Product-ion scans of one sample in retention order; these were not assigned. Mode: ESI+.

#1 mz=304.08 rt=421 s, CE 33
{199.06, 19}; {285.34, 2}; {286.86, 100}

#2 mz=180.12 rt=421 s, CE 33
{122.83, 5}; {131.99, 10}; {133.08, 65}; {134.04, 74}; {135.04, 22}; {136.14, 2}; {146.96, 4}; {148.02, 2}; {150.86, 9}; {152.03, 4}; {160.97, 11}; {162.00, 16}; {163.07, 100}; {180.01, 3}

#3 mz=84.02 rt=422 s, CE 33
{54.97, 1}; {83.80, 100}

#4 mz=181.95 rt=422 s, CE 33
{133.03, 48}; {134.02, 100}; {135.08, 37}; {136.07, 5}; {161.98, 3}; {163.09, 7}; {163.97, 22}; {165.11, 4}

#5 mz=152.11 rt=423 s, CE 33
{88.91, 2}; {106.95, 2}; {109.09, 3}; {123.01, 80}; {124.05, 15}; {125.01, 5}; {132.98, 14}; {134.15, 19}; {135.04, 100}; {151.94, 13}

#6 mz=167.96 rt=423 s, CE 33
{83.93, 7}; {85.00, 3}; {121.03, 26}; {122.00, 17}; {123.01, 5}; {125.06, 2}; {134.88, 3}; {135.98, 2}; {138.96, 12}; {139.91, 37}; {149.02, 34}; {149.92, 100}; {151.06, 64}; {167.87, 4}

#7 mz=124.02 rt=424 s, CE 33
{67.87, 7}; {94.97, 2}; {106.02, 5}; {107.01, 100}; {123.87, 64}

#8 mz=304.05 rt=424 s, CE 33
{199.06, 20}; {285.38, 3}; {286.15, 15}; {286.99, 100}

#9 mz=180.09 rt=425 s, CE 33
{123.01, 4}; {131.95, 11}; {132.94, 76}; {134.00, 96}; {135.13, 23}; {135.99, 3}; {146.86, 3}; {150.92, 6}; {151.93, 3}; {160.97, 13}; {162.02, 19}; {162.98, 100}; {180.02, 2}

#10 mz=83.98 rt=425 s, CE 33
{83.01, 2}; {83.89, 100}

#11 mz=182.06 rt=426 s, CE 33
{104.98, 3}; {133.00, 48}; {134.08, 100}; {135.04, 40}; {136.05, 7}; {160.99, 2}; {162.08, 3}; {163.17, 10}; {163.97, 28}; {165.14, 4}

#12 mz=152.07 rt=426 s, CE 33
{88.99, 3}; {106.96, 3}; {108.87, 3}; {122.98, 95}; {124.07, 17}; {125.14, 4}; {132.09, 2}; {132.95, 16}; {134.13, 19}; {135.02, 100}; {152.07, 14}

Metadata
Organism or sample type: Nicotiana tabacum
Material: leaf
Method: LC-MS positive ion mode, Thermo LTQ
Strain: White Burley
Study: M-CMV infected Nicotiana tabacum
Repository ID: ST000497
